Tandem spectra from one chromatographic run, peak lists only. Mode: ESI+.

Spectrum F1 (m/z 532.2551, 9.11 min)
105.0037:27 105.0951:17 115.0170:21 119.0121:16 121.0596:36 133.0307:45 138.1268:21 143.0168:100 143.1516:8 145.0132:24 146.0114:17 161.0284:21 161.0701:23 225.0964:20 227.2575:14 295.7049:14 312.9837:18 318.8239:18 329.2166:15 354.2006:22 369.2078:26 385.3271:11 447.2596:10 465.2970:18 492.5555:28 529.3224:27 529.3643:38 529.4147:14

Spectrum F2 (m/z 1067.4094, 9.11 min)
135.0033:5 263.9010:5 270.8031:5 291.2453:6 313.1800:26 314.1885:4 325.1092:4 348.7715:4 369.1009:4 410.1557:5 420.8903:5 485.2855:4 508.1142:5 522.2761:6 537.3954:28 537.6243:5 538.3926:16 539.3848:7 539.4210:5 547.3962:6 551.4095:26 552.4099:17 553.3727:100 554.3724:32 555.3719:20 559.3017:5 663.4044:5 918.0345:4

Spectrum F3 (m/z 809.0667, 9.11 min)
158.9633:87 160.9665:12 164.7918:15 170.0787:10 181.0879:12 184.8947:10 200.8170:15 226.9513:100 227.9510:11 228.9649:7 229.0432:8 252.8771:7 265.9673:11 369.1964:13 411.9109:8 429.2735:9 489.2967:8 516.3754:10 537.2229:11 537.3105:8 537.3918:94 538.4059:39 539.4185:22 540.2394:8 541.2761:8 573.4399:11 634.0856:15 785.8594:11

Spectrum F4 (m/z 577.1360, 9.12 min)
122.9314:11 136.1457:19 152.9680:15 153.8209:18 168.9362:24 170.9316:17 178.2255:13 180.9433:16 182.9352:13 188.9353:12 222.9480:14 226.9456:18 229.0402:12 240.9590:100 241.9553:12 242.9562:46 314.3232:14 324.3238:11 409.1450:32 410.0993:16 410.1558:16 412.1433:15 413.1601:12 475.2365:15 569.6619:12 573.4150:11 574.3124:12 575.4013:24

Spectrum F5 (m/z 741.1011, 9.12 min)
155.0600:7 158.9657:100 197.9673:8 212.1265:6 226.9483:31 228.9589:8 240.9533:6 243.7604:7 265.9654:12 352.8796:8 392.2772:9 423.9623:11 430.9162:6 485.0883:5 490.1864:8 537.3907:18 538.3720:7 603.3842:6 633.3842:9 663.0661:9 673.4278:6 700.3787:9 706.4860:6 720.4994:8 737.5026:7 738.4819:15 738.9831:10 739.5026:9

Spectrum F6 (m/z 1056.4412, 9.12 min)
537.3945:100 538.3972:94 539.3953:36 540.3966:8

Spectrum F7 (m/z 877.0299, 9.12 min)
129.9932:10 130.8615:7 158.9628:89 160.8353:7 161.0953:7 184.8839:8 223.0851:9 226.9511:100 227.9511:8 265.7958:10 265.9556:19 286.0448:8 294.9388:7 361.2245:8 361.2652:9 362.9363:12 365.1007:7 365.1334:17 374.1461:8 469.9278:7 473.9358:8 537.3957:16 539.2130:8 539.3867:10 540.3967:10 761.5352:7 806.5197:8 874.6517:8

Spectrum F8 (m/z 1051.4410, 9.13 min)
537.3955:100 538.3983:62 539.3957:14

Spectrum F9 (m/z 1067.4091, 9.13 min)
125.9118:3 186.1337:3 188.1239:4 216.9277:4 222.1383:3 263.1932:4 310.9100:3 313.1789:14 314.1775:6 352.8938:4 368.3903:4 388.8869:4 413.8808:4 430.1484:3 496.0205:3 537.2879:3 537.3889:22 538.3886:9 550.9880:4 551.4118:12 553.3702:100 553.6588:6 554.3716:31 555.3670:11 556.3654:9 557.5337:3 757.6686:3 1065.8105:3

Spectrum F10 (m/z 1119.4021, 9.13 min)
537.3931:100 538.3974:38 539.3937:15

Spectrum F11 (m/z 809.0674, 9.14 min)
126.0749:15 143.0184:11 144.9648:12 148.0047:12 153.0050:12 158.9659:100 184.8922:12 187.0689:15 226.9499:58 265.9576:11 291.1489:15 294.9356:12 294.9595:18 295.0826:15 295.1339:12 344.1523:12 352.8798:12 373.6961:12 404.8007:13 414.1476:13 477.3131:13 537.0988:12 537.3958:50 538.4008:54 539.3813:12 540.4003:12 744.4094:13 807.5447:11

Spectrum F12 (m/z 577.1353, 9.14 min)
114.8821:14 125.0068:15 168.9392:24 172.9303:15 186.9383:11 186.9573:40 188.9481:15 194.9574:14 196.9491:15 198.9428:13 210.7838:13 218.2370:13 233.0730:14 237.1807:12 240.9601:100 241.9493:26 242.9595:42 243.9626:15 282.3008:15 331.1807:18 337.1619:12 409.1508:52 410.1459:34 411.1390:16 527.1866:13 575.2385:12 575.3710:12 575.4037:28

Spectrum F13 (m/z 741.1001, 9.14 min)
114.0729:25 158.9622:100 179.0316:21 200.9525:24 226.9544:87 228.1947:22 230.2498:13 240.9596:22 261.0476:20 265.9518:21 265.9745:27 306.2218:22 527.4882:17 537.2233:16 537.3892:73 538.3541:19 538.4052:32 539.4167:22 560.5972:13 633.4348:25 670.4722:30 705.4949:21 727.5421:25 729.3309:15 737.5109:38 737.9074:20 738.5042:20 739.4809:23

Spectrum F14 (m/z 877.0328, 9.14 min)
158.9640:58 159.9683:11 168.1378:13 185.1818:13 209.0795:9 226.8798:12 226.9514:100 228.9536:11 232.9576:13 247.0686:9 252.8728:10 265.9602:10 305.1049:10 336.2854:12 343.2261:9 362.9259:24 365.1376:17 375.1519:12 378.9314:13 431.9087:10 437.1860:10 471.0938:13 537.3294:11 537.3920:33 538.4019:19 631.3677:10 874.5654:10 874.6890:9

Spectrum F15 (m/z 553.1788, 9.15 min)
186.0796:45 257.1667:5 297.3334:24 298.3515:57 313.1837:44 319.2227:41 342.2649:12 347.2908:5 425.3330:31 433.9259:29 448.0647:39 474.2314:44 520.7953:49 528.2891:36 532.2443:16 547.4951:24 547.5370:21 550.6250:100 550.7277:28 551.3640:52 551.4044:45 551.4606:49 551.5914:48 551.6362:57

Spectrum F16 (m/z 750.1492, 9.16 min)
163.1127:3 173.1358:4 315.0510:6 315.0758:4 331.1492:4 388.2165:6 487.1811:9 489.1895:4 521.2313:4 523.2327:4 602.5253:4 631.4328:6 637.2673:5 653.3127:4 653.3205:4 654.3013:6 656.6512:3 693.3481:22 694.3538:15 695.3469:11 696.3560:3 709.3772:100 710.3842:47 711.0240:6 711.1364:3 711.3813:58 712.3731:26 713.3948:5

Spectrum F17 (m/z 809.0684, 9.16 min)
103.9193:15 158.9645:83 159.0188:12 222.9491:12 226.9496:100 227.9590:12 243.9443:16 261.0769:11 265.9586:14 290.1430:16 291.1983:12 293.2362:14 294.1367:16 297.1687:11 298.9142:13 308.2945:13 328.1673:16 362.9203:18 437.2365:16 465.5040:12 536.7004:15 537.4025:25 538.3978:37 539.3849:18 542.6533:12 737.4974:13 741.9849:18 742.9448:12

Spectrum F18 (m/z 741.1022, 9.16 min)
115.0124:36 132.9808:25 158.9663:100 163.9195:36 176.1356:29 216.8137:15 226.9516:100 228.1229:25 240.9599:21 265.9554:26 308.0883:21 355.0746:30 393.3469:31 400.8864:25 429.3774:30 487.5866:19 520.2596:16 533.5031:31 537.3904:29 537.4592:24 539.4128:32 541.3096:23 551.4092:16 669.4066:25 737.5065:44 738.5028:20 739.4824:23 739.5203:23

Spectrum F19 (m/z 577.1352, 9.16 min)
144.0152:8 168.9357:21 170.9311:10 170.9523:11 186.9481:12 188.9463:9 189.0643:9 196.9497:12 212.8667:10 218.0786:10 221.2229:9 222.9439:10 231.1207:11 240.9043:9 240.9598:100 241.9689:9 242.9574:45 282.2778:10 299.9025:11 337.1258:9 409.1502:18 410.1614:10 411.1455:11 412.1663:11 494.0904:11 573.4219:12 575.2487:10 575.3577:9

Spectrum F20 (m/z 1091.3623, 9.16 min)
226.9567:4 240.9600:23 241.9659:5 242.9563:5 338.6770:4 409.1476:27 410.1580:3 411.1462:14 412.1513:6 577.3328:100 578.3352:23 579.3326:32 580.3337:8 581.3403:5

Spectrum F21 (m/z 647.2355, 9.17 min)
119.0840:23 121.0122:30 137.0118:24 139.0080:30 147.1172:62 148.1200:24 161.1361:22 171.0122:23 208.1800:21 226.9460:24 235.0524:100 236.0544:26 237.0584:29 291.1152:88 311.3211:31 347.1757:75 348.1799:33 367.2075:22 389.8574:23 404.2288:23 441.2921:65 475.0379:23 515.3322:22 537.3882:42 578.3397:48 592.3950:32 645.2363:26 645.5067:22

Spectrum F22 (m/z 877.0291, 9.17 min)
106.9499:13 114.9270:11 131.8746:16 158.9635:71 176.9792:15 195.9399:16 213.7853:11 226.9508:100 228.9539:13 265.9651:12 267.9878:12 294.1572:11 320.8570:11 329.2209:12 342.4195:14 362.2814:11 362.9370:11 365.1291:16 367.3906:12 400.9064:11 401.9391:11 472.4042:12 537.3934:33 538.3959:24 577.8771:19 857.7034:11 873.6780:12 877.0167:15

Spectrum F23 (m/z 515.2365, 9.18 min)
105.0022:16 106.0058:6 115.0215:49 116.0214:4 119.0201:6 133.0323:12 143.0172:100 144.0219:13 145.0130:6 161.0265:12

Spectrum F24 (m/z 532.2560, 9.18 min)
105.0022:29 115.0229:19 115.9773:8 116.0266:7 120.9857:8 123.9458:7 130.8711:7 133.0316:6 140.1510:9 143.0150:100 144.0221:23 145.0263:9 161.0285:14 163.0241:7 173.0643:6 179.0482:7 180.1199:6 185.9171:6 192.9071:7 230.1177:7 289.7747:6 319.7961:6 487.3415:6 491.2912:6 513.2661:14 529.8146:8

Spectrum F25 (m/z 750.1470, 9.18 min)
333.0563:5 387.2132:3 461.0455:3 503.2085:4 505.2064:3 537.3981:4 538.3928:4 653.3062:7 653.3875:3 675.5652:4 693.3535:30 694.3488:9 695.3475:8 696.3477:6 709.1886:3 709.3820:100 710.1962:3 710.3865:34 711.3798:45 712.3837:17 713.3743:4

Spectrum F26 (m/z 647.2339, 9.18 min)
115.0724:33 121.0010:26 122.9904:26 126.0686:27 137.0122:39 147.1153:70 155.0144:24 158.9660:24 170.9344:26 177.0564:26 189.1619:26 235.0510:100 236.0457:28 240.9559:40 242.9551:26 256.2218:32 291.0461:26 291.1245:38 312.0913:36 347.1781:79 367.1510:24 373.2973:24 441.2891:38 591.3918:27 601.6670:30 629.4059:38 631.3297:27 645.4984:35

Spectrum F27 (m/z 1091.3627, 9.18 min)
178.9390:3 200.8855:3 226.9524:3 240.9581:17 241.9563:3 242.9605:9 243.9354:4 243.9603:3 273.2629:3 362.9401:4 389.9879:3 409.1463:29 409.3389:4 410.1495:11 411.1453:16 412.1522:3 482.1664:3 505.8307:3 537.4050:4 553.3515:4 577.3346:100 577.5817:3 578.3395:49 579.3334:49 580.3306:11 580.7861:3 581.3229:8

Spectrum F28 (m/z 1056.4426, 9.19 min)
537.3959:100 538.3989:94 539.3978:43 540.3983:10

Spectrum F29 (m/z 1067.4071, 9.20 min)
313.1808:10 537.3932:6 551.4151:6 552.4102:3 553.3698:100 554.3729:32 555.3712:18 556.3666:6

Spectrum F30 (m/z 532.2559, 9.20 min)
105.0026:42 115.0201:25 116.0223:13 119.0126:7 128.1600:8 128.9520:8 133.0333:23 140.1369:10 143.0166:100 144.0199:10 145.0092:9 158.9585:9 159.0087:10 161.0277:22 161.0935:10 163.1080:10 169.1981:10 269.1496:7 273.1906:13 317.7884:7 318.7897:9 329.2108:9 369.1893:7 403.1899:8 453.3261:8 488.3155:10 529.3749:8 530.5250:9

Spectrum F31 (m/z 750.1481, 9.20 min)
147.1155:6 162.9479:6 306.9059:5 331.1475:8 333.0679:6 387.2011:5 489.1709:6 502.4257:5 505.1896:8 521.2214:7 537.3853:16 538.4077:7 540.7043:5 631.4393:5 653.3118:7 654.3156:5 693.3547:19 694.3531:11 694.3660:14 695.3505:18 696.3432:8 709.3823:100 710.2711:5 710.3813:47 711.3758:60 712.3816:27 712.4702:5 714.3985:8

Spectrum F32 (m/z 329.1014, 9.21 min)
100.0168:38 108.9227:41 116.9325:69 118.9280:62 123.1494:41 134.9407:68 136.9396:37 144.9940:39 148.9346:47 160.9453:80 162.9354:100 164.9371:37 166.9096:43 169.0169:40 171.0296:43 180.9445:52 192.9790:57 202.9784:52 204.9616:42 208.9738:43 216.9861:86 220.9689:41 222.9921:58 224.0565:38 226.9495:44 231.0007:64 232.9923:39 247.0160:46

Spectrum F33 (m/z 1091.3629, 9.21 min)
240.9593:23 242.9583:12 260.0719:3 345.7466:3 353.8497:3 409.1480:25 410.1487:7 411.1424:12 413.1466:4 577.3346:100 578.0554:3 578.3386:43 578.6093:3 579.3300:53 580.3376:21 581.3392:4 582.3461:4

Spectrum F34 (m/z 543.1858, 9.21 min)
136.9370:26 143.0213:30 158.9811:27 162.9366:34 180.9253:26 180.9500:60 182.9404:43 182.9709:24 188.9676:44 190.9467:25 194.9220:37 202.9699:47 204.9942:31 208.9779:45 216.9805:26 219.0015:39 232.9506:41 232.9847:25 240.9512:33 245.0168:40 254.9618:25 273.0527:39 291.0699:25 329.1089:46 331.1094:28 540.3982:100 541.3838:83 541.4166:28

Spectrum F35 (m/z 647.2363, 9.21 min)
118.9952:32 119.0799:33 121.0141:49 124.0167:35 130.0914:31 133.1096:28 137.0069:29 138.0175:39 139.0153:29 140.0097:37 147.1131:27 148.1118:32 158.9635:30 159.0112:30 189.1633:29 240.9605:47 283.2623:35 291.1104:100 292.1303:27 306.9000:30 329.1819:32 347.1817:35 348.1781:27 374.3055:29 409.2711:30 441.2831:28 537.3926:49 579.3412:27

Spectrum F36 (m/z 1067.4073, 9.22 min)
313.1792:23 314.1804:3 537.3928:9 551.8768:3 553.3697:100 554.3721:47 555.3716:14 556.3851:5

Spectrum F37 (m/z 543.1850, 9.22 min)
107.0736:28 134.9448:47 136.9402:39 147.9331:28 153.0226:46 160.0140:32 162.9369:100 163.9375:41 178.9411:48 180.9454:81 182.9402:34 194.9284:28 199.9302:30 202.9704:39 204.9537:46 216.9850:29 218.9986:31 220.9738:46 234.9536:47 245.0226:38 250.9590:31 251.0393:29 276.0453:36 289.0667:44 331.1069:49 437.1330:33 509.1483:35 540.3934:74

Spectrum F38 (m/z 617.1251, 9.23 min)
120.9287:18 129.9868:18 153.0005:29 162.9383:32 164.9292:19 168.9407:24 180.9453:23 182.9408:33 192.1558:17 194.9235:17 204.9789:20 216.9807:30 218.9859:32 220.9768:28 222.9993:25 230.9951:28 233.0152:24 240.9586:100 241.9670:36 242.9593:23 245.0163:18 329.1131:69 331.1155:36 403.1396:19 409.1437:43 411.1426:22 577.3331:80 579.3302:31

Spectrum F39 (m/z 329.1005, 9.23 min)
102.9156:46 108.9309:40 116.9288:82 122.9440:38 128.9858:37 134.9417:100 136.9337:91 143.0011:39 144.9372:73 146.9387:56 155.0145:42 162.9355:100 164.9304:52 166.9262:38 172.9490:62 174.9097:40 178.9735:41 180.9454:88 182.9430:93 184.9410:52 188.9701:59 208.9809:54 220.9789:92 222.9464:39 222.9696:37 223.0802:41 232.9927:40 240.9849:40

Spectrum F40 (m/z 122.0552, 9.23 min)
106.0664:74 107.0737:100 118.7456:4

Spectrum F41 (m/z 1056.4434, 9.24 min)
537.3948:100 538.3994:89 539.3973:45 540.3971:10

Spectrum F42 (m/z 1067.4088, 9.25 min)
263.1945:3 313.1826:42 315.1771:3 537.3970:10 538.3931:3 551.4047:4 552.4153:5 553.3716:100 554.3771:35 555.3701:16 556.3675:7

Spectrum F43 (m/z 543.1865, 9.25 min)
118.9777:20 134.9424:18 136.9391:17 146.9305:20 162.9357:100 165.0196:18 166.9221:18 180.9478:23 182.9379:58 188.9358:17 188.9933:19 196.0988:19 211.9821:17 231.0006:21 234.9544:24 259.0300:19 261.0406:33 287.0654:20 307.0762:18 329.1023:42 331.1074:57 333.1168:18 403.1371:39 509.1568:23 510.1722:19 539.3977:18 540.3940:54 541.3967:44

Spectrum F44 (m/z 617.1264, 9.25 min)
120.9329:13 134.9389:14 146.9428:20 162.9373:25 168.9362:18 174.9708:13 180.9432:43 182.9401:19 202.9686:20 216.9826:24 219.0003:13 220.0068:14 221.9874:16 222.9505:18 222.9975:19 240.9591:100 261.0510:13 289.0627:20 329.1076:46 331.1075:21 332.1016:14 405.1440:16 409.1442:36 411.1465:18 577.3350:59 578.3645:19 579.3316:29 593.3664:13

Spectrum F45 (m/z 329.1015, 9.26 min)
116.9309:54 118.9270:26 120.9658:23 134.9433:40 136.9370:30 146.9337:24 152.9547:39 158.9802:28 162.9361:83 164.9284:66 164.9455:42 165.9311:45 180.9475:100 181.0454:28 182.9432:33 184.9385:35 188.9714:24 190.9523:21 204.9551:22 204.9864:29 210.9951:27 220.9765:42 221.0001:38 222.9938:28 231.0020:22 234.9913:22 261.0410:37 264.0181:22

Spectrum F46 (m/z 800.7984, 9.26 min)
165.0222:26 180.9527:27 218.9935:25 220.9774:39 226.9518:25 234.9516:37 234.9885:25 247.0252:39 275.0420:25 375.2007:25 375.6904:36 403.1362:34 458.2584:27 459.7709:27 509.1462:28 537.3779:42 537.4173:32 543.3791:59 543.8729:44 544.3753:43 544.8616:37 545.3813:45 545.8735:27 605.3085:27 677.3478:28 679.3348:41 749.3625:100 751.3525:55

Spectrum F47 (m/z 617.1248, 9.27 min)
160.9429:20 161.1866:14 162.9375:17 164.9336:17 166.9966:13 168.9369:17 178.9559:15 180.9476:31 181.0447:23 204.9649:16 208.9790:16 216.9800:18 218.9979:21 220.9748:19 222.9562:17 232.9973:20 240.9594:100 242.9566:63 329.1067:44 330.1062:18 332.1212:20 333.1222:25 401.1175:20 409.1458:27 411.1443:14 577.3329:45 578.3417:17 579.3387:18

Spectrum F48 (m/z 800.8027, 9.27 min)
113.1375:39 142.9400:39 150.9589:39 164.9377:55 180.9463:59 219.0019:90 249.9648:40 256.9704:39 257.9317:39 261.0672:39 290.0447:39 291.0862:48 329.1046:44 331.1019:61 333.1071:40 359.0949:46 376.6842:52 397.9112:55 400.1440:40 405.1375:46 542.3704:40 543.3691:100 543.8671:82 677.3441:56 678.3310:49 749.3544:77 751.3677:39 767.3970:42

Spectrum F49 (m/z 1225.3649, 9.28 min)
194.7965:11 226.9527:15 240.9596:12 243.9597:10 247.2504:10 267.9845:12 279.3095:11 301.9118:10 344.7843:11 349.7950:13 368.7804:10 409.1517:35 411.1452:26 537.3945:18 538.3857:10 577.3302:100 578.2742:10 578.3354:67 578.4991:11 579.3301:54 580.3270:18 581.3197:16 693.3712:11 695.3363:10 709.3725:45 710.3737:22 711.3843:20 712.4056:10

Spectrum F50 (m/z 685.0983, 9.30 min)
173.0839:100 200.7921:11 212.1850:11 255.2094:47 278.8709:41 287.9337:5 297.9379:18 313.1747:33 364.2693:21 403.1533:5 410.6608:5 431.2851:52 473.8807:41 537.3983:94 537.4457:44 538.3320:28 538.3838:42 538.4158:45 539.3299:21 539.3669:20 539.3992:36 623.1443:17 647.6910:37 681.4796:39 683.4116:43

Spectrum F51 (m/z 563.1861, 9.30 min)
112.9324:45 122.9814:100 226.9509:80 232.1628:57 273.9670:30 310.3009:50 310.8720:59 327.3315:68 336.1510:59 345.8312:79 363.7719:84 371.1772:34 377.8326:61 416.7776:68 487.3496:66 513.2833:82 542.6212:70 560.3014:79 560.3627:27 561.4044:55

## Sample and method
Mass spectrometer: maXis
Preparation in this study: Compounds diluted from 10 mM DMSO stock to 10 µM in methanol; Kinetex C18 column, 7 min water-acetonitrile gradient with 0.1% formic acid; maXis qTOF, positive ESI, data-dependent MS/MS.
Method: Bruker maXis qTOF, positive ESI, C18 reversed phase LC-MS/MS
Material: natural product library compound MLS001049027
Run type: standard
Dataset: NIH Natural Products Library
Repository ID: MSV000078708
